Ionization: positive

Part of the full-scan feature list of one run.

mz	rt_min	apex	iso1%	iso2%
872.556	15.38	4.9e1	-	-
557.380	15.38	4.6e1	-	-
995.358	15.38	4.6e1	-	-
830.507	15.39	1.4e2	-	-
843.455	15.39	1.1e2	-	-
821.959	15.39	1.1e2	-	-
795.507	15.39	9.9e1	-	-
877.554	15.39	7.6e1	-	-
727.470	15.39	7.6e1	-	-
335.258	15.39	5.9e1	-	-
772.479	15.39	5.4e1	-	-
852.571	15.39	5.2e1	-	-
700.416	15.39	4.7e1	-	-
704.419	15.40	1.2e2	69	-
803.466	15.40	9.7e1	-	-
557.393	15.40	4.2e1	-	-
461.325	15.40	4.2e1	-	-
889.436	15.40	3.9e1	-	-
900.425	15.41	5.9e1	-	-
849.544	15.41	5.3e1	-	-
706.404	15.41	4.5e1	-	-
980.592	15.41	3.7e1	-	-
985.576	15.41	3.7e1	-	-
555.365	15.42	1.0e2	-	-
895.431	15.42	4.9e1	-	-
848.483	15.42	3.9e1	-	-
759.411	15.42	1.4e2	-	-
781.510	15.42	9.8e1	-	-
718.425	15.42	7.2e1	-	-
674.428	15.42	5.5e1	-	-
791.445	15.43	1.2e2	-	-
671.304	15.43	4.1e1	-	-
177.056	15.44	5.6e1	-	-
699.404	15.44	4.4e1	-	-
101.009	15.44	4.4e1	-	-
792.501	15.45	1.1e2	-	-
740.499	15.45	7.9e1	-	-
228.195	15.45	6.7e1	-	-
543.405	15.45	6.6e1	-	-
701.429	15.45	5.5e1	-	-
727.349	15.45	4.6e1	-	-
561.408	15.45	4.2e1	-	-
656.276	15.45	3.7e1	-	-
806.532	15.46	1.3e2	55	-
711.366	15.46	9.1e1	-	-
712.448	15.46	9.1e1	-	-
677.358	15.46	8.0e1	-	-
759.432	15.46	7.7e1	-	-
483.256	15.46	4.8e1	-	-
718.407	15.47	7.2e1	-	-
737.464	15.47	6.8e1	-	-
543.398	15.47	5.6e1	-	-
736.488	15.47	5.5e1	-	-
751.399	15.47	7.6e1	-	-
804.510	15.48	7.3e1	-	-
741.466	15.48	6.9e1	-	-
182.961	15.48	5.5e1	-	-
707.447	15.49	8.9e1	-	-
714.472	15.49	8.1e1	57	-
106.907	15.49	7.2e1	-	-
763.458	15.49	7.1e1	-	-
747.470	15.49	6.8e1	-	-
243.883	15.49	6.4e1	-	-
708.439	15.49	4.6e1	-	-
689.419	15.49	4.5e1	-	-
766.488	15.50	5.7e1	-	-
767.485	15.50	5.4e1	-	-
803.489	15.51	9.6e1	-	-
802.486	15.51	7.8e1	-	-
592.274	15.51	4.4e1	-	-
607.289	15.52	7.1e1	-	-
969.584	15.52	4.7e1	-	-
685.273	15.53	7.8e1	-	-
747.458	15.53	7.0e1	-	-
663.382	15.53	5.7e1	-	-
637.275	15.53	5.4e1	-	-
715.458	15.53	5.4e1	-	-
693.406	15.53	4.7e1	-	-
985.579	15.53	1.1e2	-	-
685.282	15.53	7.6e1	-	-
594.275	15.53	5.9e1	-	-
723.457	15.53	4.4e1	-	-
820.507	15.53	4.1e1	-	-
399.254	15.54	8.1e1	-	-
729.453	15.54	7.4e1	-	-
689.412	15.54	5.4e1	-	-
701.417	15.54	4.5e1	-	-
975.557	15.54	4.3e1	-	-
821.502	15.55	7.7e1	-	-
291.194	15.55	6.4e1	-	-
980.610	15.55	5.9e1	-	-
767.475	15.55	5.7e1	-	-
764.478	15.55	4.7e1	-	-
715.198	15.55	4.0e1	50	-
182.124	15.55	3.4e1	-	-
796.569	15.56	1.3e2	-	-
571.470	15.56	1.2e2	-	-
451.283	15.56	1.2e2	43	-
602.431	15.56	9.8e1	37	-
632.405	15.56	8.9e1	-	-
381.240	15.56	7.7e1	-	-
587.446	15.56	6.8e1	-	-
712.430	15.56	6.7e1	-	-
963.606	15.56	5.4e1	-	-
291.191	15.56	5.3e1	-	-
697.412	15.56	4.9e1	-	-
730.441	15.56	4.7e1	-	-
709.398	15.56	4.7e1	-	-
489.345	15.56	4.3e1	-	-
647.392	15.56	4.1e1	-	-
615.398	15.57	1.4e2	-	-
781.494	15.57	1.0e2	-	-
665.402	15.57	9.2e1	53	-
316.200	15.57	8.0e1	-	-
724.479	15.57	6.1e1	-	-
343.226	15.57	6.0e1	-	-
688.428	15.57	5.4e1	-	-
415.243	15.57	4.3e1	-	-
834.467	15.57	3.4e1	-	-
435.290	15.58	1.2e2	-	-
832.468	15.58	1.2e2	-	-
631.405	15.58	8.0e1	-	-
335.259	15.58	6.0e1	-	-
391.280	15.58	5.1e1	-	-
654.265	15.58	5.0e1	-	-
726.461	15.58	4.9e1	-	-
839.578	15.58	4.6e1	-	-
710.395	15.58	4.4e1	-	-
951.562	15.58	4.3e1	-	-
845.497	15.58	4.1e1	-	-
341.207	15.58	4.0e1	-	-
434.279	15.58	3.6e1	-	-
649.409	15.58	1.5e2	55	-
435.286	15.58	1.4e2	43	-
832.480	15.58	1.2e2	-	-
590.483	15.58	1.0e2	-	-
672.420	15.58	9.1e1	-	-
467.279	15.58	7.0e1	-	-
399.249	15.58	6.8e1	-	-
663.392	15.58	6.7e1	-	-
597.484	15.58	6.6e1	-	-
673.415	15.58	6.1e1	-	-
813.523	15.58	6.0e1	-	-
655.272	15.58	5.7e1	-	-
603.449	15.58	5.0e1	-	-
681.401	15.58	4.7e1	-	-
704.424	15.58	4.4e1	-	-
497.304	15.58	4.2e1	-	-
809.572	15.58	3.6e1	-	-
627.442	15.58	3.4e1	-	-
749.415	15.59	7.9e1	-	-
783.426	15.59	7.1e1	-	-
847.522	15.59	5.8e1	-	-
836.550	15.59	5.2e1	-	-
719.435	15.59	4.8e1	-	-
643.256	15.59	4.5e1	-	-
844.484	15.59	4.4e1	-	-
571.460	15.60	1.2e2	-	-
838.564	15.60	9.2e1	-	-
765.466	15.60	7.6e1	-	-
417.235	15.60	4.9e1	-	-
333.205	15.60	3.7e1	-	-
823.534	15.61	1.2e2	80	-
805.514	15.61	7.5e1	66	-
743.388	15.61	6.3e1	-	-
755.425	15.61	5.7e1	-	-
709.386	15.61	5.6e1	-	-
720.439	15.61	5.1e1	-	-
694.424	15.61	3.9e1	-	-
754.477	15.61	3.7e1	-	-
781.507	15.62	7.9e1	-	-
337.270	15.62	4.4e1	-	-
692.417	15.62	4.1e1	-	-
885.455	15.62	3.7e1	-	-
763.483	15.63	9.0e1	-	-
643.458	15.63	8.2e1	51	-
765.449	15.63	8.0e1	-	-
595.471	15.63	7.6e1	-	-
766.470	15.63	6.4e1	-	-
964.612	15.63	4.3e1	-	-
693.417	15.64	7.3e1	-	-
623.292	15.64	6.3e1	-	-
691.414	15.64	5.5e1	-	-
531.391	15.64	5.3e1	-	-
726.455	15.64	9.8e1	-	-
752.481	15.64	9.1e1	-	-
714.466	15.64	7.9e1	-	-
767.460	15.64	6.5e1	-	-
433.294	15.64	3.8e1	-	-
742.513	15.64	3.5e1	-	-
985.570	15.65	1.2e2	56	-
727.443	15.65	9.9e1	-	-
673.429	15.65	5.7e1	-	-
712.441	15.65	5.4e1	65	-
229.142	15.65	4.6e1	-	-
757.413	15.65	3.5e1	-	-
731.438	15.66	1.1e2	-	-
725.415	15.66	7.7e1	-	-
714.480	15.66	7.5e1	-	-
640.311	15.66	7.4e1	-	-
734.461	15.66	5.5e1	-	-
383.330	15.66	5.0e1	-	-
735.412	15.66	4.5e1	-	-
529.392	15.66	4.5e1	-	-
771.468	15.66	3.9e1	-	-
842.547	15.66	3.7e1	-	-
733.267	15.66	3.5e1	-	-
807.499	15.67	6.6e1	-	-
717.279	15.67	5.8e1	47	-
503.367	15.67	5.2e1	-	-
848.518	15.67	4.7e1	-	-
657.291	15.67	4.4e1	-	-
819.476	15.68	1.2e2	-	-
789.478	15.68	7.4e1	-	-
685.284	15.68	7.0e1	-	-
673.287	15.68	5.1e1	40	-
823.601	15.68	3.6e1	-	-
691.275	15.69	9.6e1	37	-
765.468	15.69	7.3e1	-	-
675.450	15.69	4.8e1	-	-
740.514	15.69	4.7e1	-	-
663.375	15.69	3.9e1	-	-
988.615	15.69	3.4e1	-	-
768.524	15.70	9.6e1	-	-
672.288	15.70	8.2e1	-	-
970.585	15.70	7.6e1	43	-
993.575	15.70	6.5e1	53	-
847.512	15.70	6.1e1	-	-
688.462	15.71	4.2e1	-	-
703.297	15.72	6.0e1	-	-
797.539	15.72	5.8e1	-	-
734.436	15.72	4.2e1	-	-
229.138	15.72	4.1e1	-	-
779.523	15.73	8.6e1	-	-
975.568	15.73	7.1e1	55	-
643.253	15.73	3.6e1	-	-
753.275	15.73	3.6e1	-	-
659.247	15.74	9.4e1	51	-
821.505	15.74	7.7e1	-	-
687.265	15.74	4.4e1	-	-
271.273	15.74	3.9e1	-	-
805.504	15.75	1.5e2	-	-
616.492	15.75	8.9e1	-	-
617.418	15.75	5.9e1	-	-
651.286	15.75	5.4e1	-	-
994.570	15.75	3.5e1	-	-
961.585	15.75	3.4e1	-	-
585.449	15.75	1.5e2	-	-
729.452	15.75	8.4e1	-	-
970.600	15.75	6.2e1	-	-
977.578	15.75	4.1e1	-	-
637.624	15.75	3.6e1	-	-
790.508	15.76	9.2e1	-	-
796.540	15.76	8.6e1	-	-
739.386	15.76	5.6e1	-	-
784.591	15.76	3.7e1	-	-
739.402	15.77	5.3e1	-	-
748.490	15.77	5.0e1	-	-
889.582	15.77	4.0e1	-	-
705.400	15.78	6.8e1	-	-
571.470	15.78	6.5e1	-	-
578.266	15.78	6.3e1	-	-
719.420	15.78	5.8e1	-	-
834.560	15.78	5.7e1	-	-
676.447	15.78	3.4e1	-	-
801.458	15.79	1.1e2	-	-
607.298	15.79	7.0e1	-	-
543.372	15.80	4.6e1	-	-
797.556	15.80	4.1e1	-	-
804.488	15.80	1.5e2	-	-
819.444	15.80	1.0e2	-	-
577.277	15.80	6.8e1	-	-
707.455	15.80	5.9e1	-	-
963.596	15.80	4.2e1	-	-
736.483	15.80	3.9e1	-	-
395.220	15.80	3.7e1	-	-
804.475	15.81	1.4e2	-	-
852.579	15.81	1.4e2	52	-
763.433	15.81	1.4e2	-	-
759.435	15.81	1.3e2	-	-
819.451	15.81	1.0e2	-	-
746.461	15.81	7.4e1	-	-
577.285	15.81	6.7e1	-	-
391.283	15.81	5.5e1	-	-
720.439	15.81	5.5e1	-	-
868.571	15.81	5.0e1	-	-
724.487	15.81	4.4e1	-	-
675.419	15.81	3.8e1	-	-
772.502	15.82	1.2e2	-	-
753.468	15.82	1.0e2	-	-
837.462	15.82	7.3e1	-	-
839.566	15.82	6.7e1	-	-
541.389	15.82	6.2e1	42	-
793.469	15.82	5.9e1	-	-
915.431	15.82	5.4e1	45	-
629.477	15.82	4.6e1	-	-
809.564	15.82	4.4e1	-	-
835.460	15.82	3.9e1	-	-
647.391	15.82	3.4e1	-	-
691.446	15.83	1.3e2	-	-
723.398	15.83	1.1e2	-	-
792.483	15.83	1.0e2	-	-
797.443	15.83	9.5e1	-	-
589.475	15.83	6.8e1	-	-
907.586	15.83	6.0e1	-	-
913.426	15.83	5.2e1	-	-
489.350	15.83	5.0e1	-	-
724.389	15.83	4.4e1	-	-
705.419	15.83	4.0e1	-	-
618.415	15.83	3.9e1	-	-
559.399	15.83	3.6e1	-	-
832.510	15.84	1.4e2	60	-
757.404	15.84	1.1e2	-	-
969.579	15.84	1.1e2	73	-
690.465	15.84	1.0e2	-	-
718.436	15.84	7.8e1	-	-
725.418	15.84	5.8e1	-	-
850.553	15.84	5.8e1	-	-
818.510	15.84	5.7e1	-	-
102.076	15.84	5.3e1	-	-
766.475	15.84	4.1e1	-	-
703.435	15.84	3.7e1	-	-
634.424	15.84	3.6e1	-	-
854.572	15.84	3.4e1	-	-
738.519	15.85	1.1e2	-	-
651.428	15.85	7.9e1	-	-
964.616	15.85	7.3e1	53	-
768.558	15.85	6.7e1	-	-
692.439	15.85	6.2e1	-	-
850.565	15.85	5.5e1	-	-
569.422	15.85	5.1e1	-	-
940.592	15.85	3.8e1	-	-
888.509	15.85	3.6e1	-	-
554.511	15.86	1.0e2	43	-
747.495	15.86	9.9e1	-	-
760.452	15.86	6.2e1	-	-
843.473	15.86	9.8e1	-	-
758.559	15.86	8.9e1	-	-
802.465	15.86	7.2e1	-	-
607.287	15.86	6.5e1	45	-
739.540	15.86	5.3e1	-	-
963.606	15.86	5.3e1	-	-
177.053	15.86	4.6e1	-	-
317.205	15.86	3.5e1	-	-
690.458	15.87	9.2e1	-	-
741.445	15.87	6.0e1	-	-
625.443	15.87	5.5e1	-	-
718.425	15.87	4.8e1	-	-
563.464	15.87	4.5e1	-	-
672.414	15.87	4.2e1	-	-
311.239	15.87	4.1e1	-	-
640.290	15.88	8.2e1	-	-
742.540	15.88	7.3e1	-	-
959.644	15.88	3.4e1	-	-
507.400	15.89	5.8e1	-	-
964.606	15.89	5.6e1	-	-
730.496	15.90	1.4e2	-	-
801.461	15.90	1.3e2	-	-
754.512	15.90	9.6e1	-	-
738.531	15.90	8.5e1	-	-
911.524	15.90	8.4e1	-	-
906.572	15.90	7.9e1	-	-
603.458	15.90	5.2e1	-	-
311.236	15.90	4.6e1	-	-
816.500	15.90	4.4e1	-	-
550.622	15.90	3.7e1	-	-
803.477	15.91	1.4e2	-	-
805.513	15.91	1.3e2	-	-
747.479	15.91	1.2e2	56	-
585.439	15.91	8.7e1	42	-
571.467	15.91	5.4e1	-	-
733.415	15.91	4.8e1	-	-
143.960	15.91	3.5e1	-	-
800.546	15.91	7.8e1	-	-
654.272	15.91	6.2e1	-	-
865.478	15.91	5.3e1	-	-
897.442	15.91	4.4e1	-	-
489.343	15.91	4.0e1	-	-
755.507	15.92	1.3e2	-	-
636.259	15.92	1.1e2	-	-
653.260	15.92	1.1e2	-	-
788.488	15.92	9.5e1	-	-
285.293	15.92	8.3e1	-	-
836.573	15.92	6.4e1	-	-
567.405	15.92	5.4e1	-	-
860.513	15.92	5.1e1	64	-
810.552	15.92	5.1e1	-	-
614.477	15.92	4.4e1	-	-
703.265	15.92	3.5e1	-	-
661.291	15.93	1.0e2	45	-
741.408	15.93	6.4e1	-	-
871.512	15.93	6.4e1	-	-
794.535	15.93	5.7e1	-	-
672.427	15.93	4.8e1	-	-
545.387	15.93	3.8e1	-	-
687.253	15.93	3.8e1	-	-
650.426	15.94	1.2e2	-	-
821.474	15.94	6.9e1	-	-
602.438	15.94	6.6e1	-	-
671.276	15.94	6.6e1	-	-
